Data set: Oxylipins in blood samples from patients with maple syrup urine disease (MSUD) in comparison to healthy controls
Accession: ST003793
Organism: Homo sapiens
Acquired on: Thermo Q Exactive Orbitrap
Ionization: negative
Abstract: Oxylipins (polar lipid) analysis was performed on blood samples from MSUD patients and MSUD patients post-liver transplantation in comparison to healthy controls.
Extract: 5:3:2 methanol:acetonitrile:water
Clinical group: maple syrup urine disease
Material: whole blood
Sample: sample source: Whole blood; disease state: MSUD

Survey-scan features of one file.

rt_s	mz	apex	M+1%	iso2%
34	488.903	6.4e5	51	47
34	244.964	3.3e6	22	26
34	276.954	6.3e5	-	-
34	470.904	1.1e6	36	27
35	340.947	1.6e6	26	22
35	356.924	1.4e6	14	13
35	259.079	8.0e5	-	-
35	486.881	6.6e5	27	-
35	245.063	5.9e5	-	-
35	554.865	5.9e5	-	-
35	112.984	4.1e6	5	-
35	424.909	1.8e6	30	-
35	408.934	9.0e5	33	31
35	242.944	7.2e5	-	-
35	226.966	9.0e6	11	13
35	378.915	3.8e6	-	-
35	294.953	3.3e6	16	14
35	310.927	3.2e6	14	21
35	362.941	1.7e6	-	-
35	440.883	1.3e6	-	-
35	462.877	9.9e5	-	-
35	508.870	8.7e5	-	-
35	145.097	8.2e5	-	-
35	492.896	7.3e5	-	-
35	380.912	7.1e5	-	-
35	446.903	6.5e5	-	-
35	524.846	5.7e5	-	-
36	112.984	1.0e7	2	-
36	394.889	3.7e6	17	-
36	242.940	2.2e6	15	28
36	264.935	2.1e6	-	-
36	248.960	1.6e6	-	-
36	326.901	1.5e6	-	-
36	348.896	1.4e6	-	-
36	180.972	1.3e6	-	-
36	280.909	1.3e6	-	-
36	332.922	1.1e6	-	-
36	364.870	9.1e5	-	-
36	196.946	8.9e5	-	-
36	478.852	8.2e5	-	-
36	213.085	6.0e5	-	-
36	128.958	4.2e6	-	-
36	148.949	2.1e6	12	45
36	348.001	9.6e5	-	-
36	164.926	7.4e5	-	-
36	216.937	7.3e5	-	-
36	254.906	6.7e5	-	-
36	270.880	5.9e5	-	-
37	225.061	2.7e6	8	-
37	260.851	5.8e5	-	-
37	108.901	5.9e6	-	-
37	102.955	2.9e6	-	-
37	338.989	2.5e7	7	2
37	264.952	2.0e7	4	2
37	360.971	2.4e6	-	-
37	166.974	1.8e6	-	-
37	565.048	1.3e6	15	-
37	157.011	1.1e6	-	-
37	604.071	6.1e5	-	-
37	308.979	5.7e5	-	-
37	611.145	1.8e7	24	9
37	302.908	2.8e6	-	-
37	376.945	2.6e6	-	-
37	649.101	2.5e6	25	15
37	633.127	2.1e6	23	11
37	286.934	1.9e6	-	-
37	305.069	1.7e6	23	-
37	671.084	1.2e6	26	18
37	426.023	1.1e6	-	-
38	291.084	1.2e8	11	2
38	108.901	8.6e6	-	-
38	335.048	2.3e6	11	-
38	352.997	1.5e6	-	-
38	373.003	1.0e6	-	-
38	687.057	8.4e5	36	26
38	273.073	7.3e5	-	-
38	338.067	6.9e5	-	-
38	505.989	6.1e5	-	-
38	356.993	5.7e5	-	-
38	404.952	5.6e5	-	-
38	340.864	5.4e5	-	-
38	329.040	1.7e7	10	7
38	313.066	1.1e7	13	2
38	351.021	6.3e6	10	7
38	366.995	3.2e6	11	10
38	402.972	2.5e6	11	43
38	424.954	2.1e6	12	43
38	388.977	1.5e6	-	-
38	440.928	1.1e6	-	-
38	408.980	1.1e6	-	-
38	354.994	9.2e5	-	-
38	500.885	7.1e5	-	-
38	119.034	7.0e5	-	-
38	446.936	6.3e5	-	-
38	442.926	5.7e5	-	-
38	324.890	5.6e5	-	-
38	318.810	5.4e5	-	-
38	154.061	4.5e6	-	-
38	384.996	1.6e6	-	-
38	369.022	9.4e5	-	-
